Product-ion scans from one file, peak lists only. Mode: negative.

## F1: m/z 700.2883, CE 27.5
383.3739 Th / 63; 310.8136 Th / 55; 245.1652 Th / 51; 222.0767 Th / 84; 128.0431 Th / 58; 122.0249 Th / 1000; 93.9353 Th / 55; 61.9883 Th / 94

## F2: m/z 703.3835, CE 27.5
297.2330 Th / 1000; 235.9535 Th / 943; 68.8855 Th / 922; 56.9479 Th / 880

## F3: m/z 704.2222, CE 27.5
61.9883 Th / 1000; 59.0139 Th / 40

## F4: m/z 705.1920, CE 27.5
96.9602 Th / 1000; 78.9591 Th / 43

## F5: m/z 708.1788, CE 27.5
338.1121 Th / 43; 337.1085 Th / 910; 322.0848 Th / 228; 307.0618 Th / 346; 306.0901 Th / 120; 291.0667 Th / 109; 279.0662 Th / 187; 61.9884 Th / 1000; 59.0139 Th / 97

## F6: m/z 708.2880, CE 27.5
61.9884 Th / 1000

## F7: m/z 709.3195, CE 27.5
103.0151 Th / 640; 59.0138 Th / 1000

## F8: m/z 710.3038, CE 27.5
61.9883 Th / 1000

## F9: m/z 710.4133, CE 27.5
499.3705 Th / 57; 278.2191 Th / 77; 277.2176 Th / 986; 277.1880 Th / 57; 253.0921 Th / 82; 185.8004 Th / 54; 171.1028 Th / 1000; 71.0142 Th / 47

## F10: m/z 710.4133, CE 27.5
277.2179 Th / 623; 253.0921 Th / 90; 171.1029 Th / 1000

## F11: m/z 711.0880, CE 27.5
370.0939 Th / 46; 96.9602 Th / 1000

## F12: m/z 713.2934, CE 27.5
61.9883 Th / 1000

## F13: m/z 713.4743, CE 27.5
713.4742 Th / 1000; 677.4984 Th / 37; 270.1544 Th / 5; 217.2569 Th / 5; 179.0350 Th / 13; 135.0453 Th / 17

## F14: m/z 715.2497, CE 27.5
573.2248 Th / 197; 122.0249 Th / 1000; 80.9169 Th / 158

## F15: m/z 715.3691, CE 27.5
703.7035 Th / 57; 702.5005 Th / 58; 608.2536 Th / 66; 415.1478 Th / 81; 397.1340 Th / 192; 303.9079 Th / 62; 295.0565 Th / 61; 281.2486 Th / 100; 252.3140 Th / 52; 170.0729 Th / 54; 142.8719 Th / 57; 94.0617 Th / 50; 77.9945 Th / 53; 69.0956 Th / 306; 61.9883 Th / 1000

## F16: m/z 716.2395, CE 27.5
120.0127 Th / 1000

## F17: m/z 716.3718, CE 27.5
61.9883 Th / 1000

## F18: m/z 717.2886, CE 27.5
61.9884 Th / 1000

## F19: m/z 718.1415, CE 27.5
448.0966 Th / 52; 447.0934 Th / 825; 286.0441 Th / 53; 285.0408 Th / 1000; 284.0335 Th / 45; 151.0039 Th / 42; 133.0296 Th / 73; 59.0138 Th / 55

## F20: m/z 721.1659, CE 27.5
96.9602 Th / 1000

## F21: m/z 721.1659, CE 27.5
96.9602 Th / 1000

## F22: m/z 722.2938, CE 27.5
61.9883 Th / 1000

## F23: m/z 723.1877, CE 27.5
439.1187 Th / 277; 308.0692 Th / 40; 271.0613 Th / 1000; 253.0499 Th / 44; 243.0662 Th / 264; 217.0140 Th / 67; 192.0063 Th / 44; 176.0117 Th / 58; 152.0117 Th / 61; 139.0041 Th / 54; 124.0167 Th / 72

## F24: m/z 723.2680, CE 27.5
487.5781 Th / 83; 430.0891 Th / 182; 420.3471 Th / 67; 269.1226 Th / 69; 269.0452 Th / 149; 249.1080 Th / 69; 145.0298 Th / 71; 135.0452 Th / 103; 122.0246 Th / 319; 121.0301 Th / 127; 120.0262 Th / 62; 119.0506 Th / 153; 61.9883 Th / 86; 59.0139 Th / 1000

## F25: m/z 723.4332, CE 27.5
278.2213 Th / 51; 277.2175 Th / 939; 253.0929 Th / 103; 235.0821 Th / 54; 227.1291 Th / 109; 209.1185 Th / 1000; 83.0503 Th / 47; 71.0138 Th / 42; 59.0139 Th / 62

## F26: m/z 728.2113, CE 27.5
61.9883 Th / 1000

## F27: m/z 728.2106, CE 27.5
61.9884 Th / 1000

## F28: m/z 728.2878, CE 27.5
728.2866 Th / 186; 685.3007 Th / 53; 684.2967 Th / 409; 606.2632 Th / 47; 135.0455 Th / 45; 122.0250 Th / 1000; 59.0139 Th / 139

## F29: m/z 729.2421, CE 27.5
381.1574 Th / 102; 296.0891 Th / 158; 271.0819 Th / 47; 270.0773 Th / 1000; 254.0671 Th / 212; 242.0825 Th / 277; 138.0562 Th / 52; 135.0329 Th / 40

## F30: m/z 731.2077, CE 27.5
269.0334 Th / 1000; 225.0437 Th / 234; 223.0280 Th / 252; 197.0487 Th / 45; 98.0248 Th / 193

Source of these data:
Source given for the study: Scutellaria barbata
Acquired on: Q Exactive
Dataset: Reference metabolome of Scutellaria barbata, several tissues, redundant spectra removed
